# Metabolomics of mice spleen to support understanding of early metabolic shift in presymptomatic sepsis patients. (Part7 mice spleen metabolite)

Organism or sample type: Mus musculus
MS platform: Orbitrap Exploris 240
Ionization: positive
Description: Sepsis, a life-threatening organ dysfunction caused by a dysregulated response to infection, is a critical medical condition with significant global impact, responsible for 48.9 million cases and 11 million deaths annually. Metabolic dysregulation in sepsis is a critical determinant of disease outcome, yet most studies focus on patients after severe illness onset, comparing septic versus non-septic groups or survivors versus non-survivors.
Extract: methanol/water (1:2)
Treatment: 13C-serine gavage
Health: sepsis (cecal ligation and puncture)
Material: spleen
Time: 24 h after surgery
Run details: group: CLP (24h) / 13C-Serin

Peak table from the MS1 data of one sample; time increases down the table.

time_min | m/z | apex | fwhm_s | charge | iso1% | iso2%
5.25 | 385.238 | 5.3e5 | 3 | - | - | -
5.25 | 317.182 | 5.0e5 | 3 | - | - | -
5.25 | 451.229 | 4.4e5 | 3 | - | - | -
5.25 | 549.617 | 3.8e5 | 3 | 3 | 61 | -
5.25 | 429.188 | 3.6e5 | 3 | 1 | 23 | -
5.26 | 535.201 | 2.4e6 | 3 | - | - | -
5.26 | 290.086 | 2.2e6 | 4 | 1 | 13 | -
5.26 | 324.192 | 1.9e6 | 3 | 1 | 16 | -
5.26 | 302.182 | 1.6e6 | 3 | 1 | 12 | -
5.26 | 486.230 | 1.6e6 | 2 | - | - | -
5.26 | 669.295 | 1.5e6 | 3 | 1 | 29 | -
5.26 | 557.183 | 1.4e6 | 3 | - | - | -
5.26 | 407.250 | 1.2e6 | 3 | - | - | -
5.26 | 345.213 | 9.8e5 | 3 | - | - | -
5.26 | 153.054 | 6.4e5 | 3 | - | - | -
5.26 | 395.229 | 5.8e5 | 3 | - | - | -
5.26 | 359.192 | 5.7e5 | 3 | 1 | 15 | -
5.26 | 153.041 | 5.1e5 | 3 | - | - | -
5.26 | 306.060 | 4.5e5 | 3 | - | - | -
5.26 | 135.030 | 4.2e5 | 3 | - | - | -
5.26 | 239.648 | 4.2e5 | 3 | - | - | -
5.26 | 215.660 | 4.0e5 | 3 | - | - | -
5.26 | 591.289 | 3.7e5 | 2 | - | - | -
5.26 | 368.029 | 3.5e5 | 3 | - | - | -
5.27 | 120.065 | 2.1e6 | 3 | - | - | -
5.27 | 260.160 | 2.0e6 | 3 | - | - | -
5.27 | 283.129 | 2.0e6 | 3 | - | - | -
5.27 | 241.116 | 1.3e6 | 3 | - | - | -
5.27 | 288.155 | 1.0e6 | 3 | - | - | -
5.27 | 201.123 | 8.4e5 | 3 | - | - | -
5.27 | 447.269 | 8.1e5 | 3 | 2 | 41 | -
5.27 | 171.113 | 4.6e5 | 3 | - | - | -
5.27 | 727.860 | 4.2e5 | 3 | - | - | -
5.27 | 430.314 | 4.0e5 | 3 | - | - | -
5.27 | 282.143 | 3.9e5 | 3 | - | - | -
5.27 | 357.213 | 3.6e5 | 3 | - | - | -
5.27 | 222.144 | 3.5e5 | 3 | - | - | -
5.27 | 910.489 | 3.5e5 | 2 | - | - | -
5.27 | 442.748 | 3.1e5 | 3 | - | - | -
5.28 | 364.742 | 2.6e6 | 3 | 2 | 37 | -
5.28 | 327.190 | 7.9e5 | 3 | - | - | -
5.28 | 132.101 | 5.1e5 | 4 | - | - | -
5.28 | 546.325 | 4.6e5 | 3 | - | - | -
5.28 | 466.739 | 4.0e5 | 3 | - | - | -
5.28 | 571.320 | 3.9e5 | 3 | - | - | -
5.28 | 428.262 | 3.1e5 | 3 | - | - | -
5.29 | 260.197 | 2.0e6 | 3 | - | - | -
5.29 | 333.192 | 1.7e6 | 3 | - | - | -
5.29 | 359.240 | 1.0e6 | 5 | 1 | 16 | -
5.29 | 120.081 | 4.3e5 | 3 | - | - | -
5.29 | 381.214 | 3.4e5 | 3 | - | - | -
5.31 | 346.197 | 1.5e6 | 3 | - | - | -
5.31 | 235.111 | 1.3e6 | 3 | - | - | -
5.31 | 661.316 | 1.0e6 | 3 | - | - | -
5.31 | 229.663 | 9.6e5 | 3 | - | - | -
5.31 | 387.272 | 8.0e5 | 3 | - | - | -
5.31 | 746.395 | 5.5e5 | 3 | - | - | -
5.31 | 469.965 | 5.1e5 | 3 | 3 | 85 | -
5.31 | 414.271 | 4.6e5 | 3 | - | - | -
5.32 | 239.137 | 2.9e6 | 3 | - | - | -
5.32 | 320.175 | 2.6e6 | 3 | - | - | -
5.32 | 551.322 | 1.8e6 | 3 | 2 | 64 | -
5.32 | 455.284 | 1.7e6 | 2 | 1 | 21 | -
5.32 | 118.086 | 1.3e6 | 46 | - | - | -
5.32 | 218.152 | 7.4e5 | 3 | - | - | -
5.32 | 361.245 | 7.0e5 | 3 | 1 | 16 | -
5.32 | 331.234 | 6.4e5 | 3 | - | - | -
5.32 | 199.144 | 5.4e5 | 3 | - | - | -
5.32 | 367.884 | 5.4e5 | 3 | - | - | -
5.32 | 317.079 | 5.4e5 | 3 | - | - | -
5.32 | 488.284 | 5.2e5 | 4 | - | - | -
5.32 | 402.246 | 3.6e5 | 3 | - | - | -
5.32 | 255.111 | 3.3e5 | 3 | - | - | -
5.33 | 375.239 | 1.3e6 | 3 | 1 | 23 | -
5.33 | 723.829 | 7.3e5 | 3 | - | - | -
5.33 | 724.030 | 6.5e5 | 3 | - | - | -
5.33 | 724.231 | 6.0e5 | 3 | - | - | -
5.33 | 560.286 | 5.1e5 | 3 | - | - | -
5.33 | 302.196 | 4.4e5 | 3 | - | - | -
5.33 | 749.635 | 3.2e5 | 4 | - | - | -
5.33 | 723.630 | 3.2e5 | 3 | 1 | 65 | -
5.33 | 749.835 | 3.1e5 | 3 | - | - | -
5.34 | 116.071 | 1.9e6 | 4 | - | - | -
5.34 | 375.188 | 1.8e6 | 3 | 1 | 14 | -
5.34 | 388.256 | 1.1e6 | 3 | - | - | -
5.34 | 430.277 | 8.6e5 | 3 | 1 | 22 | -
5.34 | 462.785 | 8.4e5 | 3 | 2 | 48 | -
5.34 | 192.138 | 7.9e5 | 5 | - | - | -
5.34 | 153.041 | 7.6e5 | 3 | - | - | -
5.34 | 539.327 | 7.3e5 | 3 | 3 | 69 | -
5.34 | 518.265 | 5.6e5 | 3 | 2 | 59 | -
5.34 | 274.140 | 5.1e5 | 3 | - | - | -
5.34 | 193.131 | 5.1e5 | 3 | - | - | -
5.34 | 451.266 | 4.8e5 | 3 | - | - | -
5.34 | 345.250 | 4.7e5 | 3 | - | - | -
5.34 | 285.083 | 4.7e5 | 3 | - | - | -
5.34 | 434.730 | 4.4e5 | 3 | 2 | 44 | -
5.34 | 543.999 | 4.0e5 | 2 | 3 | 107 | -
5.34 | 713.821 | 3.4e5 | 3 | - | - | -
5.34 | 161.092 | 3.1e5 | 3 | - | - | -
